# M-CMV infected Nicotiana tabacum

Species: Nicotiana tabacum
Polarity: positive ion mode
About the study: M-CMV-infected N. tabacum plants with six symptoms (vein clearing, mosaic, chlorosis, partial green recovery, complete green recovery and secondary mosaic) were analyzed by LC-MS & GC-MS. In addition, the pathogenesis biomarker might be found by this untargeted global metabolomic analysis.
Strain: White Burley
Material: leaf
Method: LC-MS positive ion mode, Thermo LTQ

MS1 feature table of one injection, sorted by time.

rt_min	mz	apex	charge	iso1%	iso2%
4.00	625.1	9.5e4	-	-	-
4.00	318.2	9.1e4	-	-	-
4.01	222.0	6.5e5	1	12	9
4.01	195.1	3.6e5	-	-	-
4.01	172.2	2.1e5	-	-	-
4.01	211.8	1.7e5	-	-	-
4.01	204.1	1.6e5	-	-	-
4.02	190.1	5.4e5	1	11	-
4.02	227.2	2.4e5	-	-	-
4.02	173.1	1.4e5	-	-	-
4.02	221.4	1.1e5	-	-	-
4.07	823.3	4.2e5	1	42	15
4.07	845.5	1.3e5	1	45	13
4.07	292.3	7.6e4	-	-	-
4.11	181.1	4.6e5	-	-	-
4.12	821.2	1.6e5	1	60	-
4.12	244.1	1.6e5	1	13	-
4.12	838.0	1.5e5	1	62	-
4.12	843.5	9.5e4	1	43	-
4.14	96.2	1.0e6	-	-	-
4.17	209.1	2.7e5	1	19	-
4.17	548.1	2.0e5	-	-	-
4.17	549.2	1.3e5	1	31	8
4.18	294.0	4.1e5	1	18	11
4.18	299.2	9.7e4	-	-	-
4.18	95.6	3.5e5	-	-	-
4.18	348.2	1.8e5	1	18	-
4.21	278.3	6.6e6	1	22	2
4.21	342.2	1.2e5	1	35	-
4.23	212.1	1.6e6	1	23	3
4.23	195.1	1.8e5	-	-	-
4.23	217.1	7.5e4	-	-	-
4.23	211.3	1.9e5	-	-	-
4.23	412.4	1.2e5	1	34	15
4.25	309.1	9.6e4	1	24	15
4.28	450.3	1.1e6	1	24	5
4.28	455.4	5.5e5	1	25	5
4.28	268.0	7.9e4	1	29	-
4.31	95.6	3.6e5	-	-	-
4.31	318.1	4.4e5	1	19	4
4.31	323.3	1.3e5	1	21	-
4.33	488.1	9.0e4	1	25	-
4.34	246.3	4.7e5	1	18	3
4.34	359.3	1.2e5	-	-	-
4.36	357.3	7.6e4	-	-	-
4.36	290.3	3.2e5	1	20	5
4.36	372.1	1.8e5	1	22	9
4.36	352.1	7.9e4	-	-	-
4.38	206.1	7.8e4	-	-	-
4.39	220.1	7.6e4	1	26	-
4.45	807.4	9.3e5	1	43	12
4.45	829.5	3.0e5	1	41	15
4.45	95.4	1.8e5	-	-	-
4.47	358.4	1.2e5	-	-	-
4.50	291.2	1.2e5	1	22	-
4.51	347.3	1.1e5	1	38	-
4.51	363.4	8.6e4	1	23	-
4.51	305.2	8.1e4	1	25	-
4.54	212.1	1.4e5	1	24	-
4.54	403.3	1.1e5	1	31	10
4.55	374.2	1.7e5	1	27	-
4.56	372.5	8.3e4	-	-	-
4.57	470.2	2.7e6	1	23	5
4.57	475.4	7.0e5	1	25	6
4.57	453.4	7.7e4	1	30	-
4.58	394.3	6.1e5	1	25	5
4.58	399.4	2.5e5	1	25	6
4.58	926.5	7.4e4	-	-	-
4.60	93.0	1.2e5	-	-	-
4.61	96.7	3.4e6	-	-	-
4.61	805.4	1.4e5	1	34	12
4.61	806.4	8.5e4	1	19	-
4.61	256.1	7.7e4	-	-	-
4.62	226.1	1.1e7	1	26	5
4.62	209.2	9.6e5	-	-	-
4.62	231.1	4.1e5	-	-	-
4.62	434.8	3.3e5	1	24	5
4.62	210.2	3.3e5	1	16	-
4.62	208.2	2.5e5	-	-	-
4.62	232.2	1.2e5	1	23	-
4.62	224.4	7.4e4	-	-	-
4.63	433.5	6.2e5	-	-	-
4.63	432.3	1.2e5	-	-	-
4.64	490.1	1.0e6	1	24	5
4.64	495.3	1.5e5	1	30	8
4.66	507.5	1.4e5	1	28	-
4.66	256.0	1.3e5	1	26	-
4.67	331.1	4.3e5	-	-	-
4.67	332.1	2.4e5	1	33	9
4.67	95.5	2.3e5	-	-	-
4.67	314.3	2.1e5	-	-	-
4.67	502.2	1.6e5	1	42	-
4.67	336.3	1.2e5	-	-	-
4.67	315.3	1.1e5	1	28	-
4.67	105.8	8.8e4	-	-	-
4.68	330.2	1.4e5	-	-	-
4.68	426.2	8.8e4	1	33	-
4.68	268.3	8.3e4	-	-	-
4.71	235.2	8.3e4	-	-	-
4.72	97.8	1.2e5	-	-	-
4.72	223.0	9.7e4	-	-	-
4.75	502.2	3.3e5	1	27	9
4.75	507.5	2.3e5	1	30	9
4.76	95.7	5.0e5	-	-	-
4.77	216.0	5.5e5	1	12	6
4.77	805.4	3.9e5	1	47	13
4.77	199.0	2.2e5	-	-	-
4.77	827.5	1.3e5	1	44	-
4.77	221.2	8.3e4	1	22	-
4.80	422.2	8.5e4	1	30	11
4.83	346.2	5.7e6	1	18	3
4.83	274.4	1.5e6	1	19	3
4.83	679.0	1.4e6	1	28	5
4.83	351.4	9.7e5	1	22	3
4.83	318.5	6.7e5	1	21	4
4.83	672.9	2.1e5	-	-	-
4.83	213.1	1.8e5	-	-	-
4.83	678.2	1.6e5	-	-	-
4.83	311.1	1.6e5	1	17	-
4.83	657.0	1.5e5	-	-	-
4.83	293.3	9.4e4	1	26	-
4.83	676.2	8.4e4	-	-	-
4.83	701.4	8.3e4	1	54	17
4.83	227.2	7.8e4	-	-	-
4.83	158.1	2.0e5	-	-	-
4.83	362.5	1.6e5	1	29	9
4.85	244.2	4.2e5	1	22	-
4.85	266.2	1.3e5	1	22	13
4.87	230.3	2.2e5	1	21	-
4.88	450.2	9.3e4	-	-	-
4.88	288.4	4.9e5	1	21	14
4.88	228.2	2.3e5	1	23	-
4.88	282.3	9.5e4	1	23	10
4.89	186.2	5.5e5	1	16	-
4.92	96.1	8.6e5	-	-	-
4.92	345.4	1.3e5	-	-	-
4.92	287.2	1.3e5	-	-	-
4.92	244.3	1.2e5	-	-	-
4.92	340.2	1.0e5	-	-	-
4.93	288.5	9.4e5	1	18	-
4.94	393.4	3.3e5	1	26	6
4.95	291.3	2.9e5	1	18	-
4.95	348.2	2.6e6	1	20	3
4.95	353.4	7.0e5	1	21	6
4.95	404.1	4.9e5	1	24	6
4.95	683.1	3.5e5	-	-	-
4.95	213.0	1.4e5	-	-	-
4.96	388.0	1.6e5	1	31	-
4.96	225.2	1.1e5	-	-	-
4.96	371.3	9.9e4	-	-	-
4.96	734.3	8.8e4	1	39	14
4.96	739.6	8.7e4	1	36	16
4.97	277.3	1.5e5	-	-	-
4.97	347.6	1.2e5	-	-	-
4.97	368.2	9.0e4	1	32	-
4.99	302.4	6.0e5	1	25	-
4.99	346.4	2.5e5	-	-	-
4.99	502.3	1.4e5	1	33	9
4.99	507.5	1.1e5	1	34	-
5.00	312.1	1.1e5	-	-	-
5.02	95.7	4.3e5	-	-	-
5.03	316.5	4.5e5	-	-	-
5.03	287.2	1.2e5	-	-	-
5.04	317.4	1.6e5	-	-	-
5.04	356.2	1.5e5	-	-	-
5.04	361.4	1.1e5	1	31	-
5.04	357.3	8.1e4	-	-	-
5.05	318.4	2.1e5	1	24	-
5.05	311.2	9.0e4	-	-	-
5.07	284.4	4.5e5	1	25	14
5.07	328.2	3.0e5	1	30	-
5.07	330.4	3.0e5	1	25	13
5.07	333.3	1.5e5	-	-	-
5.07	374.5	1.2e5	-	-	-
5.07	638.2	9.5e4	1	32	-
5.07	643.4	8.4e4	-	-	-
5.07	298.4	7.9e4	-	-	-
5.08	275.2	4.3e5	1	16	6
5.08	626.2	3.9e5	1	30	10
5.08	302.4	9.1e4	-	-	-
5.09	631.4	3.5e5	1	31	11
5.09	312.1	8.6e4	-	-	-
5.09	344.3	2.2e5	-	-	-
5.09	349.4	9.3e4	-	-	-
5.11	343.4	1.1e5	-	-	-
5.12	332.1	1.1e6	1	23	4
5.12	337.3	4.9e5	-	-	-
5.12	345.4	1.6e5	1	34	-
5.12	436.4	8.2e4	-	-	-
5.12	86.3	7.4e4	-	-	-
5.13	294.2	1.0e5	-	-	-
5.13	358.5	7.9e4	-	-	-
5.13	432.2	2.5e6	1	24	5
5.13	437.4	4.3e5	1	32	4
5.13	248.2	2.3e5	1	12	-
5.13	652.1	1.1e5	-	-	-
5.13	759.1	8.6e4	1	59	-
5.14	338.1	3.5e5	1	25	-
5.14	303.3	2.7e5	-	-	-
5.14	305.3	2.3e5	1	31	-
